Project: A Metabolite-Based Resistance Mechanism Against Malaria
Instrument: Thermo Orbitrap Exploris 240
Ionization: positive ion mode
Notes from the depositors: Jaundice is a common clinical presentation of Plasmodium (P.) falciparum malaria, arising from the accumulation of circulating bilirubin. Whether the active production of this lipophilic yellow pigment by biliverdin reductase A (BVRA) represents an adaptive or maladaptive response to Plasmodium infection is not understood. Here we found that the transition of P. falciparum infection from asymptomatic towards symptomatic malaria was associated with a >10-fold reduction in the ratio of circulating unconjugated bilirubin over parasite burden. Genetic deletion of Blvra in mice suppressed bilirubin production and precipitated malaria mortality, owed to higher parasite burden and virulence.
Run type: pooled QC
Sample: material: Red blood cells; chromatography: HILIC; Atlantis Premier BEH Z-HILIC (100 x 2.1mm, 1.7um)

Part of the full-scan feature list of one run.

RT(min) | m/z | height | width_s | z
17.46 | 194.1172 | 3.2e5 | 76 | -
17.46 | 798.5782 | 7.1e4 | 3 | -
17.47 | 374.3009 | 7.5e4 | 48 | -
17.47 | 210.1962 | 5.6e4 | 76 | -
17.49 | 156.1493 | 8.0e4 | 23 | -
17.49 | 273.2534 | 6.6e4 | 40 | -
17.50 | 143.1541 | 1.1e5 | 21 | -
17.52 | 184.1806 | 2.0e5 | 28 | -
17.52 | 117.1385 | 7.2e4 | 21 | -
17.52 | 144.1381 | 5.8e4 | 22 | -
17.53 | 75.0933 | 5.8e4 | 27 | -
17.57 | 88.0755 | 3.1e5 | 328 | -
17.58 | 182.1649 | 1.3e5 | 27 | 1
17.58 | 159.1490 | 6.3e4 | 24 | -
17.60 | 113.1071 | 4.5e5 | 87 | 1
17.60 | 139.1228 | 2.3e5 | 30 | -
17.60 | 116.1068 | 1.1e5 | 26 | -
17.61 | 114.0911 | 1.4e5 | 92 | -
17.61 | 167.1541 | 1.2e5 | 26 | -
17.61 | 157.1333 | 1.2e5 | 67 | 1
17.66 | 194.1173 | 2.7e5 | 21 | -
17.78 | 98.0711 | 3.0e5 | 3 | -
17.80 | 85.0758 | 2.4e5 | 4 | -
17.86 | 85.0758 | 1.5e5 | 4 | -
17.86 | 98.0711 | 8.6e4 | 4 | -
17.91 | 74.0950 | 6.9e4 | 13 | -
18.01 | 194.1173 | 1.8e5 | 12 | -
18.03 | 98.0710 | 2.1e5 | 5 | -
18.15 | 111.0915 | 4.8e5 | 41 | -
18.17 | 124.0867 | 1.0e5 | 4 | -
18.31 | 131.0813 | 6.9e4 | 6 | -
18.34 | 98.0710 | 3.1e5 | 6 | -
18.34 | 124.0867 | 1.1e5 | 5 | -
18.34 | 110.0711 | 5.4e4 | 6 | -
18.40 | 76.0391 | 2.4e5 | 410 | -
18.51 | 98.0710 | 1.7e5 | 4 | -
18.51 | 124.0867 | 6.4e4 | 4 | -
18.53 | 75.0996 | 3.4e5 | 4 | -
18.53 | 194.1172 | 1.1e5 | 5 | -
18.57 | 98.0710 | 1.9e5 | 4 | -
18.57 | 131.0813 | 7.1e4 | 4 | -
18.57 | 124.0867 | 6.0e4 | 4 | -
18.62 | 194.1172 | 1.1e5 | 7 | -
18.71 | 194.1172 | 1.1e5 | 6 | -
18.76 | 98.0710 | 2.0e5 | 7 | -
18.76 | 128.1180 | 1.2e5 | 7 | -
18.76 | 87.0915 | 1.2e5 | 5 | -
18.76 | 131.0813 | 9.1e4 | 14 | -
18.76 | 126.1023 | 5.3e4 | 7 | -
18.79 | 60.0443 | 3.0e5 | 22 | -
18.79 | 194.1173 | 1.1e5 | 6 | -
18.79 | 124.0867 | 9.3e4 | 11 | -
18.79 | 81.0445 | 5.4e4 | 6 | -
18.98 | 194.1172 | 1.1e5 | 18 | -
18.99 | 124.0867 | 1.1e5 | 6 | -
19.05 | 76.0391 | 2.8e5 | 71 | -
19.13 | 60.0443 | 3.8e5 | 21 | -
19.19 | 124.0867 | 9.7e4 | 6 | -
19.19 | 131.0813 | 6.7e4 | 8 | -
19.28 | 87.0914 | 7.8e4 | 9 | -
19.28 | 128.1180 | 7.5e4 | 7 | -
19.36 | 239.1486 | 3.3e5 | 660 | -
19.36 | 98.0710 | 2.9e5 | 5 | -
19.36 | 124.0867 | 1.3e5 | 4 | -
19.36 | 110.0710 | 6.7e4 | 10 | -
19.36 | 81.0445 | 5.4e4 | 4 | -
19.38 | 131.0812 | 9.2e4 | 8 | -
19.45 | 131.0812 | 1.2e5 | 3 | -
19.45 | 87.0914 | 1.2e5 | 3 | -
19.45 | 126.1023 | 6.1e4 | 3 | -
19.45 | 103.0863 | 5.1e4 | 4 | -
19.47 | 98.0710 | 2.4e5 | 4 | -
19.47 | 124.0866 | 1.2e5 | 4 | -
19.52 | 60.0442 | 4.6e5 | 30 | -
19.53 | 194.1172 | 1.2e5 | 29 | -
19.59 | 98.0710 | 2.8e5 | 6 | -
19.59 | 124.0866 | 1.4e5 | 4 | -
19.59 | 131.0812 | 1.4e5 | 4 | -
19.59 | 87.0914 | 1.4e5 | 6 | -
19.59 | 110.0710 | 1.1e5 | 6 | -
19.59 | 103.0863 | 6.9e4 | 6 | -
19.59 | 86.0791 | 6.9e4 | 10 | -
19.59 | 126.1023 | 6.4e4 | 12 | -
19.59 | 81.0445 | 5.3e4 | 7 | -
19.67 | 74.0954 | 9.8e4 | 4 | -
19.69 | 60.0442 | 5.0e5 | 6 | -
19.70 | 98.0710 | 2.7e5 | 5 | 1
19.70 | 124.0867 | 1.3e5 | 5 | -
19.72 | 83.0602 | 2.4e5 | 186 | -
19.72 | 87.0914 | 1.2e5 | 4 | -
19.72 | 128.1179 | 1.2e5 | 6 | -
19.72 | 131.0812 | 9.3e4 | 4 | -
19.79 | 98.0710 | 2.7e5 | 4 | -
19.79 | 194.1171 | 1.3e5 | 12 | -
19.79 | 124.0866 | 1.3e5 | 4 | -
19.79 | 131.0812 | 1.1e5 | 4 | -
19.79 | 86.0791 | 6.0e4 | 12 | -
19.79 | 81.0445 | 5.8e4 | 4 | -
19.86 | 239.1485 | 3.3e5 | 15 | -
19.87 | 128.1179 | 1.5e5 | 6 | -
19.87 | 110.0710 | 1.2e5 | 6 | -
19.87 | 81.0445 | 9.1e4 | 6 | -
19.87 | 126.1023 | 6.4e4 | 5 | -
19.92 | 131.0812 | 1.3e5 | 6 | -
